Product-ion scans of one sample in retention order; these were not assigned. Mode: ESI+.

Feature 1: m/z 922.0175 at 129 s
mz,intensity
301.148,48
304.165,58
622.063,49
677.969,53
722.704,48
922.017,999

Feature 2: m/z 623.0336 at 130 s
mz,intensity
125.994,55
245.936,34
269.938,48
287.950,42
289.944,70
290.929,37
291.936,43
311.946,46
329.961,39
331.954,130
333.952,31
349.956,32
351.959,83
352.945,40
353.955,46
373.961,39
393.970,208
395.970,43
411.982,34
413.974,156
415.972,125
455.988,197
457.986,59
475.994,226
477.990,403
478.979,49
540.005,999
541.006,101
558.018,334
559.023,48
623.032,898

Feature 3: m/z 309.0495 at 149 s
mz,intensity
129.076,40
132.084,42
155.000,41
185.071,70
186.083,84
190.023,44
214.073,305
215.079,84
227.091,38
229.097,999
230.104,138
247.128,52
303.101,38

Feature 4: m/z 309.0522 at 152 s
mz,intensity
164.068,26
186.076,38
197.069,24
214.076,488
215.079,27
221.117,24
226.062,25
229.013,38
229.098,999
230.100,213
231.114,43
233.010,29
288.057,25

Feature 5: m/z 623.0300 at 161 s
mz,intensity
204.972,34
269.934,46
274.934,36
287.948,36
289.941,77
290.930,44
291.940,46
309.956,40
311.950,41
331.953,114
333.947,51
351.960,101
352.950,31
353.958,58
373.965,61
391.977,30
393.969,235
395.968,68
413.976,154
415.972,153
455.990,170
457.980,62
475.993,235
477.989,364
478.983,37
494.003,31
540.005,999
541.007,119
558.019,307
559.010,32
623.032,799

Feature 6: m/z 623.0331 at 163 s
mz,intensity
125.994,52
248.981,32
269.935,35
287.946,54
289.945,76
290.933,40
291.941,42
309.953,34
311.947,35
329.958,35
331.954,124
333.955,35
351.960,78
352.947,41
353.954,56
373.964,51
391.973,33
393.969,203
413.976,155
415.972,161
416.968,36
455.987,203
457.983,68
475.992,230
477.989,378
478.993,48
540.008,999
541.008,115
558.018,334
559.024,37
623.031,887

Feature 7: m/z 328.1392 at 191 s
mz,intensity
118.066,104
144.046,217
145.038,53
146.102,65
150.054,264
151.065,63
152.068,48
153.068,80
154.069,45
158.065,103
162.058,67
171.070,48
172.044,59
174.059,96
178.088,999
179.091,114
180.067,79
186.054,99
190.024,44
190.089,56
191.075,52
200.076,45
202.039,72
202.087,82
203.076,53
204.063,73
210.062,73
228.080,98
229.082,46
233.035,154
251.039,90
264.095,60
277.108,49
298.111,47
300.116,124
310.116,68

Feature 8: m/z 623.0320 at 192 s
mz,intensity
125.995,52
204.975,47
245.939,37
269.937,46
287.949,47
289.946,65
290.929,37
291.937,58
309.949,35
311.950,41
329.959,44
331.953,117
333.952,47
351.962,105
352.947,43
353.955,59
373.967,44
391.972,39
393.968,226
395.966,36
411.983,40
413.975,139
414.971,32
415.974,149
455.987,180
457.982,65
475.993,241
477.991,404
478.988,54
494.000,35
540.007,999
541.009,101
558.018,349
559.021,35
623.033,920

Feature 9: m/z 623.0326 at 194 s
mz,intensity
269.941,42
274.932,33
287.949,52
289.943,73
290.928,38
291.939,40
329.958,47
331.954,137
349.964,42
351.957,77
352.947,32
353.955,48
371.970,39
373.957,44
393.972,226
395.964,50
413.976,147
415.971,141
416.964,37
455.989,225
457.983,52
475.993,256
477.990,359
478.991,46
540.005,999
541.004,110
558.017,348
559.022,33
602.025,32
623.032,851

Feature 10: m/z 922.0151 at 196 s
mz,intensity
175.098,52
204.089,56
260.171,52
281.106,44
325.096,50
442.073,54
448.911,46
483.166,45
538.136,72
789.979,49
922.010,999

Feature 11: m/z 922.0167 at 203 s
mz,intensity
220.062,53
361.138,52
622.028,70
683.234,52
718.146,57
922.020,999

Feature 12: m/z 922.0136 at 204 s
mz,intensity
209.162,57
237.149,64
257.030,58
301.171,60
407.189,64
428.263,60
447.052,57
453.234,60
460.077,64
629.237,53
630.219,57
640.039,53
789.984,60
922.025,999

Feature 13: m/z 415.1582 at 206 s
mz,intensity
107.049,63
129.108,113
146.041,53
149.110,54
168.113,56
178.060,59
180.142,67
209.066,94
211.096,57
220.177,61
224.028,50
225.115,73
227.032,75
227.060,304
227.099,118
229.073,69
232.104,90
233.133,76
239.144,57
245.073,632
246.077,97
263.081,999
269.094,61
273.130,93
283.066,50
286.093,63
299.219,52
312.124,51
313.066,56
336.134,73
338.141,89
382.200,50
397.113,51
398.241,53

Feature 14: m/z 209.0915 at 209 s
mz,intensity
95.061,54
97.107,39
105.073,71
110.064,41
119.051,46
119.082,40
120.043,162
121.033,80
136.040,157
138.055,157
145.976,42
146.027,999
147.028,235
163.052,435
164.045,63
166.088,37
174.059,41
174.992,45
184.957,39
187.148,38

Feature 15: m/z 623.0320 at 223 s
mz,intensity
125.994,47
269.938,46
274.932,46
287.946,53
289.940,65
290.920,40
291.940,64
309.951,38
311.952,40
329.954,43
331.957,161
351.957,100
352.952,37
353.958,41
373.964,38
391.973,36
393.968,232
395.970,43
411.982,42
413.978,164
414.967,42
415.975,147
455.986,215
457.986,76
475.995,251
477.989,428
478.992,47
540.006,999
541.006,94
558.016,324
559.013,37
623.034,987

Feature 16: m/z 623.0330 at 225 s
mz,intensity
125.994,51
269.938,51
287.950,64
289.940,77
290.930,51
291.941,42
292.923,34
309.949,33
311.947,42
329.962,35
331.953,120
333.953,52
349.967,34
351.962,103
353.958,58
373.966,42
393.970,228
395.965,45
411.981,39
413.978,178
415.971,152
416.961,46
455.985,181
457.982,73
475.994,204
477.989,388
478.978,49
494.001,39
540.006,999
541.009,107
558.018,329
559.016,44
623.031,882

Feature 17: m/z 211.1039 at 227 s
mz,intensity
107.010,28
111.121,33
120.050,106
121.050,38
129.072,29
136.043,38
138.036,28
138.056,94
147.991,29
148.042,999
149.044,206
164.034,73
166.048,31
169.136,43
170.093,29
179.876,37
182.047,51
193.125,29
198.072,41

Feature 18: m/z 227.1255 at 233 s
mz,intensity
109.073,34
110.062,30
120.051,61
134.062,175
138.059,61
152.075,135
153.072,30
162.057,999
163.059,215
164.067,35
180.061,36
181.066,40

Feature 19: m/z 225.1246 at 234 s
mz,intensity
95.070,28
106.058,24
106.073,20
107.088,20
109.024,22
110.032,31
110.060,41
120.044,69
121.031,23
122.065,27
129.068,33
134.063,148
135.066,23
138.056,71
145.105,40
149.088,37
150.059,67
152.072,159
153.049,20
153.075,25
162.057,999
162.956,21
163.031,20
163.060,163
178.049,41
178.084,33
180.059,63
181.069,21
195.103,23
208.089,24
209.986,20

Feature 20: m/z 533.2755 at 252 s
mz,intensity
145.107,176
147.120,205
161.131,159
183.112,154
197.131,240
199.154,161
211.148,277
213.161,289
223.147,334
225.163,159
237.157,228
239.144,159
241.128,177
241.194,221
251.180,226
253.195,298
257.152,194
271.202,161
283.166,539
295.235,228
301.174,519
363.270,303
365.279,281
381.276,655
382.281,304
383.289,358
384.295,161
397.271,157
399.288,999
400.295,209
401.306,458
415.284,183
417.299,357
454.331,218
455.270,192
455.290,196

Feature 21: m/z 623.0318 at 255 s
mz,intensity
269.938,39
287.945,41
289.942,58
291.941,47
309.952,36
311.951,38
331.953,103
351.958,87
353.954,51
373.962,36
393.968,216
395.966,47
413.977,141
415.973,140
455.988,188
457.984,66
475.993,247
477.989,355
478.989,54
540.005,999
541.008,117
558.016,315
559.019,50
623.031,986

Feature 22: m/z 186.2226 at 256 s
mz,intensity
115.057,63
128.149,92
130.158,341
186.225,999

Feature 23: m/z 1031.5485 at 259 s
mz,intensity
239.180,21
251.179,96
252.182,23
257.190,23
269.190,25
283.207,36
287.202,31
301.215,30
347.271,69
355.155,23
365.282,362
366.288,92
367.295,21
381.277,48
383.293,999
384.296,263
385.302,42
399.288,82
401.303,568
402.307,148
403.310,27
417.299,72
419.314,480
420.318,128
463.250,310
464.252,81
465.260,40
481.260,214
482.262,63
497.257,56
499.271,307
500.275,75
501.276,21
517.283,39
873.646,25
953.605,27

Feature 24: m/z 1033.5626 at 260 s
mz,intensity
253.194,73
271.207,76
347.274,71
349.286,71
365.281,220
366.285,58
367.297,402
368.301,102
383.293,530
384.298,152
385.308,999
386.313,231
397.308,167
398.314,74
399.289,88
401.305,477
402.307,125
403.318,871
404.323,190
415.319,161
417.297,63
419.313,205
420.315,58
421.330,219
433.328,231
434.332,85
439.341,151
447.253,62
463.250,209
465.264,412
466.268,113
481.262,269
482.266,95
483.276,388
484.278,113
499.270,105

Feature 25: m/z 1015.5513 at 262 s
mz,intensity
251.180,50
253.195,68
255.210,40
271.207,44
273.223,27
287.200,33
347.273,40
349.287,48
365.283,72
367.297,412
368.301,107
383.293,277
384.298,80
385.308,999
386.311,253
387.315,32
401.303,200
402.306,64
403.319,859
404.323,234
405.325,26
419.314,34
421.330,185
422.332,45
439.281,58
439.338,73
441.295,26
445.241,33
463.252,108
464.255,35
465.265,245
466.268,71
481.261,183
482.265,42
483.275,282
484.281,78

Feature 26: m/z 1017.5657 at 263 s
mz,intensity
209.050,24
251.181,44
253.195,47
287.200,31
347.273,29
349.288,32
365.283,39
367.298,308
368.302,98
383.292,136
384.297,42
385.309,999
386.312,294
387.315,44
401.305,97
402.307,30
403.319,740
404.323,211
405.327,38
419.313,21
421.330,174
422.333,56
423.288,23
439.339,78
440.342,20
441.297,45
447.255,26
463.252,46
465.265,265
466.268,72
481.261,62
483.276,328
484.279,86
485.278,27
501.288,50
519.296,34

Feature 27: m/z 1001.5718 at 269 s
mz,intensity
241.196,174
242.198,35
251.179,205
252.184,44
267.210,54
269.190,40
287.199,56
349.287,721
350.291,204
351.297,29
365.178,24
367.298,463
368.300,136
369.305,20
383.293,34
385.308,999
386.312,281
387.316,36
403.320,288
404.322,75
447.255,361
448.257,105
449.256,33
465.265,175
466.268,49
483.276,208
484.281,67
823.645,24
903.607,31

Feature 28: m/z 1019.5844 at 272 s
mz,intensity
241.195,93
251.180,92
349.287,323
350.292,105
367.298,277
368.298,56
383.294,80
385.308,999
386.313,266
399.325,905
400.329,253
401.322,71
403.320,571
404.325,165
417.334,992
418.339,272
419.334,51
420.349,42
421.328,65
425.302,97
435.340,52
438.355,82
447.252,91
451.249,50
465.267,360
466.269,105
467.275,45
479.279,153
480.289,46
483.276,401
484.282,133
497.291,298
498.292,80
515.299,46
518.313,62
533.315,63

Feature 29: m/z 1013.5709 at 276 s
mz,intensity
251.178,105
253.195,291
254.200,109
255.210,88
271.205,265
272.208,55
273.217,42
309.259,39
349.288,302
350.291,92
367.297,414
368.300,115
385.309,658
386.310,166
397.309,47
399.324,48
403.318,91
415.318,76
417.330,59
421.333,40
425.301,129
438.354,111
443.312,156
444.314,58
447.254,999
448.259,302
449.256,80
459.255,74
465.265,917
466.267,255
467.267,101
477.267,61
483.276,49
495.277,51
518.315,39
523.267,101

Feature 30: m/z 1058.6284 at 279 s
mz,intensity
253.198,118
255.212,76
271.208,82
349.285,68
367.295,113
379.299,69
385.311,169
411.326,129
417.328,71
425.343,76
429.320,63
431.347,68
443.352,62
447.250,184
457.326,63
465.268,232
487.286,83
489.304,69
491.286,100
502.297,999
503.297,377
504.311,947
505.310,348
506.315,155
507.316,80
509.293,95
520.309,485
521.316,195
522.322,663
523.325,231
524.333,85
538.319,279
539.321,86
540.333,225
555.203,73
556.329,125

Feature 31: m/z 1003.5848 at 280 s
mz,intensity
253.195,100
254.200,31
255.211,39
271.205,105
349.288,102
350.291,30
351.303,363
352.306,92
367.298,263
368.301,74
369.313,470
370.316,112
385.308,341
386.312,97
387.324,373
388.328,105
403.319,44
405.334,24
447.255,320
448.259,101
449.270,876
450.274,241
451.272,62
465.265,448
466.268,133
467.280,999
468.284,269
469.282,66
485.294,25
503.302,35
825.662,30
827.674,23
843.674,38
845.688,33
923.630,22
925.643,26

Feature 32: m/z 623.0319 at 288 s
mz,intensity
125.994,44
269.936,42
287.946,38
289.943,77
290.926,45
291.935,46
329.958,41
331.953,135
333.950,43
351.956,74
353.959,46
373.964,47
393.970,241
395.966,54
413.975,167
415.972,163
455.989,231
457.985,75
475.993,250
477.989,405
478.983,55
540.006,994
541.009,131
558.017,364
559.015,43
623.032,999

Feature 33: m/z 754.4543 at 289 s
mz,intensity
351.303,416
352.306,105
369.313,294
370.317,76
387.324,260
388.330,65
449.270,999
450.274,293
451.272,86
452.272,20
467.280,824
468.285,264
469.283,77
503.300,27

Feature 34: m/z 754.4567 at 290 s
mz,intensity
241.196,21
253.194,29
351.303,470
352.307,111
369.314,335
370.319,95
387.325,253
388.326,77
449.270,999
450.275,290
451.271,85
467.282,844
468.283,241
469.285,78
485.289,22
503.302,23

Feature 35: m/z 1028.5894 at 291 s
mz,intensity
351.304,70
352.305,31
369.315,121
370.317,53
387.326,93
388.323,65
409.309,51
425.299,25
427.317,999
428.321,330
429.323,57
440.372,86
441.377,47
443.314,23
445.328,658
446.331,183
447.337,34
449.270,127
450.275,55
451.272,29
463.341,28
467.279,161
468.288,62
469.283,42
507.274,32
520.329,47
521.332,28
525.285,527
526.289,173
527.293,58
541.251,38
559.261,32
867.671,33
868.682,23
947.632,50
948.631,36

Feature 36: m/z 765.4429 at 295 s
mz,intensity
351.301,297
352.304,81
353.303,20
369.316,276
370.320,82
387.322,248
388.297,32
388.329,44
409.310,25
427.216,46
427.316,999
428.321,334
429.321,41
445.327,550
446.333,156
447.328,24
449.270,542
450.276,164
451.275,47
463.332,33
467.167,31
467.280,664
468.185,25
468.234,31
468.287,159
469.278,51
525.287,249
526.286,76
527.283,45

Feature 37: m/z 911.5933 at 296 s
mz,intensity
253.197,30
351.304,463
352.307,132
355.262,455
356.266,108
369.313,474
370.317,123
373.272,457
374.274,119
387.324,335
388.327,91
449.271,999
450.274,291
451.272,89
467.281,786
468.284,221
469.280,70
813.621,24
831.637,45
832.643,25

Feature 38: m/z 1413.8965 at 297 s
mz,intensity
351.304,49
369.314,182
370.315,45
373.270,88
387.325,280
388.329,73
405.332,25
449.272,276
450.272,74
467.282,999
468.285,327
469.284,94
485.294,62
503.304,145
504.307,39
813.628,26
827.680,72
828.683,36
831.635,91
832.634,47
845.690,155
846.692,80
889.624,46
890.635,30
907.635,146
908.638,97
909.638,29
911.596,65
912.596,40
925.648,351
926.650,223
927.656,79
987.599,30
1005.603,178
1006.605,107
1007.610,53

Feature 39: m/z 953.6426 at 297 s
mz,intensity
251.181,60
253.193,143
255.203,111
271.205,133
281.229,61
333.242,98
351.302,425
352.306,113
361.287,176
369.315,394
370.315,129
379.300,879
380.301,240
387.329,287
388.326,72
395.296,73
397.311,767
398.310,200
399.285,458
400.294,150
413.315,67
415.322,412
416.321,128
417.297,391
418.301,75
431.353,71
433.330,72
448.292,166
449.272,999
450.272,284
451.278,81
467.279,736
468.286,210
469.284,72
541.251,63
559.264,69

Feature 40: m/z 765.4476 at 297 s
mz,intensity
135.119,29
215.187,29
281.225,29
299.239,70
351.306,352
352.303,83
353.294,27
355.129,27
355.255,31
369.310,296
370.325,62
373.277,37
387.323,227
388.327,71
389.313,28
409.295,51
427.212,44
427.315,999
428.257,29
428.324,324
429.328,38
445.251,71
445.329,639
446.332,240
449.270,625
450.274,226
451.276,73
467.123,44
467.201,49
467.281,588
468.179,28
468.280,142
469.282,47
525.280,256
526.289,106
527.295,50

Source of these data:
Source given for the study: animalia
Acquired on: maXis
Preparation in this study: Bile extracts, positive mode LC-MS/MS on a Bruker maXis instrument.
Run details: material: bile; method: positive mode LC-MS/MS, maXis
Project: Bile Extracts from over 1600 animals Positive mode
